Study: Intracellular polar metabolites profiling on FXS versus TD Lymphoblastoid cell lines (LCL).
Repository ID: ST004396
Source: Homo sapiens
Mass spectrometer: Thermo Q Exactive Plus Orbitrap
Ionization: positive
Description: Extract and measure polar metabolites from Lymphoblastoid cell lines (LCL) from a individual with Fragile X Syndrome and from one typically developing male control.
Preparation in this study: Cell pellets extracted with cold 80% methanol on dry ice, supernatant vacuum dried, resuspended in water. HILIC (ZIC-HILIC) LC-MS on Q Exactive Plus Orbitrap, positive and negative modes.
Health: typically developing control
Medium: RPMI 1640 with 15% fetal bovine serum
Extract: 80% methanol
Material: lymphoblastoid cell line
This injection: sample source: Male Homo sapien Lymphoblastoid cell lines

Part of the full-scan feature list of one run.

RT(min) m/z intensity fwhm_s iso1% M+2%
3.22 164.082 7.2e4 15 - -
3.22 394.352 5.2e4 68 - -
3.22 103.087 2.9e4 12 - -
3.24 98.097 8.4e4 91 - -
3.24 235.119 6.2e4 22 - -
3.24 171.121 5.6e4 28 - -
3.24 157.097 4.0e4 36 - -
3.24 360.201 3.9e4 10 - -
3.24 218.175 3.4e4 16 - -
3.24 168.102 3.3e4 17 - -
3.26 284.197 1.2e5 68 - -
3.26 140.118 9.3e4 83 - -
3.26 97.040 7.6e4 16 - -
3.26 133.076 4.2e4 41 - -
3.26 104.097 4.1e4 16 - -
3.26 140.143 3.9e4 13 - -
3.26 149.071 3.7e4 65 - -
3.26 141.051 2.6e4 6 - -
3.29 176.165 2.6e5 17 - -
3.29 150.058 6.3e4 23 - -
3.29 314.269 6.0e4 93 - -
3.29 204.138 4.2e4 32 - -
3.29 160.901 3.8e4 28 - -
3.29 210.149 3.3e4 22 - -
3.29 174.058 2.7e4 10 - -
3.31 167.093 3.4e5 15 - -
3.31 170.092 1.8e5 15 - -
3.31 468.389 5.0e4 67 - -
3.31 424.363 4.5e4 51 - -
3.31 229.118 4.4e4 30 - -
3.31 380.256 4.3e4 28 - -
3.31 337.125 3.5e4 15 - -
3.34 210.197 1.8e5 81 - -
3.34 143.118 8.9e4 58 - -
3.34 166.086 8.2e4 45 - -
3.34 112.076 7.6e4 47 - -
3.34 126.066 6.6e4 65 - -
3.34 121.105 4.0e4 12 - -
3.34 330.315 3.7e4 41 - -
3.34 190.159 3.7e4 19 - -
3.34 209.154 3.6e4 16 - -
3.34 210.142 3.5e4 7 - -
3.34 245.100 3.4e4 16 - -
3.34 147.055 3.1e4 16 - -
3.36 85.077 1.4e5 62 - -
3.36 142.123 1.4e5 29 - -
3.36 269.211 9.7e4 12 - -
3.36 125.096 8.0e4 9 - -
3.36 124.112 7.7e4 29 - -
3.36 416.373 7.4e4 68 - -
3.36 157.134 7.1e4 106 - -
3.36 183.186 7.0e4 17 - -
3.36 297.242 6.8e4 7 - -
3.36 270.155 6.6e4 33 - -
3.36 152.107 5.8e4 91 - -
3.36 153.091 5.1e4 41 - -
3.36 185.128 4.8e4 49 - -
3.36 141.102 4.5e4 67 - -
3.36 254.160 4.2e4 16 - -
3.36 195.138 4.0e4 38 - -
3.36 81.070 4.0e4 10 - -
3.36 139.112 3.8e4 36 - -
3.36 243.120 3.8e4 9 - -
3.36 200.201 3.4e4 29 - -
3.36 101.060 3.4e4 16 - -
3.36 224.164 3.2e4 45 - -
3.36 132.081 3.1e4 25 - -
3.36 200.165 3.1e4 19 - -
3.36 123.081 3.0e4 15 - -
3.36 230.175 2.9e4 9 - -
3.36 110.097 2.9e4 19 - -
3.36 112.112 2.9e4 10 - -
3.36 242.284 2.9e4 16 - -
3.39 148.043 2.1e5 17 - -
3.39 141.066 4.7e4 29 - -
3.39 132.089 3.9e4 16 - -
3.39 217.159 3.9e4 62 - -
3.39 212.106 3.7e4 32 - -
3.39 166.064 3.5e4 29 - -
3.39 456.126 3.5e4 22 - -
3.39 328.233 3.0e4 20 - -
3.41 188.128 2.2e5 29 - -
3.41 233.186 9.1e4 25 - -
3.41 176.038 7.0e4 25 - -
3.41 138.066 4.5e4 90 - -
3.41 160.133 3.8e4 12 - -
3.41 263.096 3.3e4 17 - -
3.41 97.992 2.8e4 20 - -
3.43 148.097 3.4e5 36 - -
3.46 151.071 1.3e5 13 - -
3.46 138.055 5.8e4 100 - -
3.46 213.094 3.1e4 10 - -
3.46 218.175 2.4e4 12 - -
3.48 157.170 3.1e5 44 12 -
3.48 156.991 1.8e5 6 - -
3.48 129.066 8.1e4 15 - -
3.48 158.986 7.8e4 6 - -
3.48 253.128 7.0e4 32 - -
3.48 184.133 3.1e4 9 - -
3.48 196.133 3.0e4 10 - -
3.51 378.321 6.8e4 25 - -
3.51 160.043 5.1e4 20 - -
3.51 187.144 3.0e4 35 - -
3.53 210.080 7.0e4 20 - -
3.53 114.111 4.4e4 70 - -
3.56 128.082 6.1e4 97 - -
3.56 282.191 3.7e4 20 - -
3.56 194.154 3.4e4 10 - -
3.56 850.784 3.0e4 20 - -
3.56 163.133 2.6e4 26 - -
3.58 134.081 2.8e5 15 - -
3.58 150.078 5.2e4 74 - -
3.58 185.111 4.4e4 47 - -
3.58 204.123 3.3e4 35 - -
3.58 184.097 2.6e4 10 - -
3.60 159.100 5.4e4 58 - -
3.60 234.918 5.1e4 42 - -
3.60 229.155 4.0e4 51 - -
3.60 183.149 3.6e4 16 - -
3.63 147.080 5.1e4 94 - -
3.63 206.147 4.4e4 41 - -
3.63 244.154 3.9e4 20 - -
3.63 147.076 3.2e4 19 - -
3.65 125.043 6.3e4 97 - -
3.65 137.107 4.3e4 52 - -
3.65 584.473 3.5e4 17 - -
3.65 162.113 3.4e4 9 - -
3.65 302.284 3.4e4 28 - -
3.65 274.910 3.2e4 20 - -
3.65 187.108 3.0e4 17 - -
3.65 93.045 2.9e4 7 - -
3.65 110.097 2.5e4 9 - -
3.68 106.087 1.5e5 25 - -
3.68 104.104 1.2e5 13 - -
3.68 176.092 5.5e4 51 - -
3.68 146.027 4.5e4 20 - -
3.68 436.342 2.8e4 23 - -
3.70 308.270 1.1e5 23 - -
3.70 91.095 5.4e4 42 - -
3.70 192.138 5.1e4 96 - -
3.70 196.078 4.5e4 7 - -
3.70 186.076 4.0e4 16 - -
3.70 153.066 3.8e4 15 - -
3.70 811.602 3.2e4 9 - -
3.70 242.175 3.2e4 25 - -
3.70 134.118 3.1e4 16 - -
3.70 261.121 3.0e4 10 - -
3.70 758.568 2.8e4 9 - -
3.70 148.087 2.7e4 17 - -
3.70 183.102 2.6e4 7 - -
3.73 158.097 3.3e5 259 - -
3.73 150.055 2.1e5 6 - -
3.73 144.928 1.9e5 60 - -
3.73 130.123 1.4e5 43 - -
3.73 221.186 1.3e5 7 - -
3.73 99.092 1.3e5 64 - -
3.73 134.060 1.0e5 16 - -
3.73 124.076 8.0e4 23 - -
3.73 123.092 6.2e4 31 - -
3.73 148.112 5.8e4 16 - -
3.73 87.094 5.4e4 42 - -
3.73 213.139 5.0e4 12 - -
3.73 154.134 4.5e4 75 - -
3.73 167.154 4.5e4 28 - -
3.73 160.901 4.4e4 39 - -
3.73 277.105 4.1e4 22 - -
3.73 331.209 4.0e4 16 - -
3.73 226.123 3.8e4 35 - -
3.73 216.123 3.8e4 29 - -
3.73 93.070 3.7e4 12 - -
3.73 212.105 3.7e4 20 - -
3.73 209.154 3.4e4 17 - -
3.73 550.628 3.2e4 23 - -
3.73 131.082 2.8e4 7 - -
3.75 234.185 5.2e4 84 - -
3.75 153.074 5.2e4 15 - -
3.75 173.165 3.6e4 42 - -
3.75 140.126 3.3e4 6 - -
3.75 600.468 3.0e4 19 - -
3.75 159.149 2.7e4 13 - -
3.77 113.071 1.2e5 53 - -
3.77 104.103 1.1e5 9 - -
3.77 149.074 7.8e4 22 - -
3.77 104.097 6.7e4 17 - -
3.77 104.114 6.0e4 15 - -
3.77 144.138 6.0e4 49 - -
3.77 104.118 5.8e4 32 - -
3.77 137.046 5.7e4 29 - -
3.77 512.416 5.4e4 94 - -
3.77 273.167 5.2e4 46 - -
3.77 187.094 5.2e4 32 - -
3.77 232.169 4.8e4 76 - -
3.77 206.118 4.7e4 29 - -
3.77 105.045 4.6e4 45 - -
3.77 282.191 4.6e4 17 - -
3.77 270.191 4.5e4 10 - -
3.77 122.060 4.4e4 35 - -
3.77 233.078 4.2e4 33 - -
3.77 233.915 4.2e4 19 - -
3.77 183.186 3.9e4 16 - -
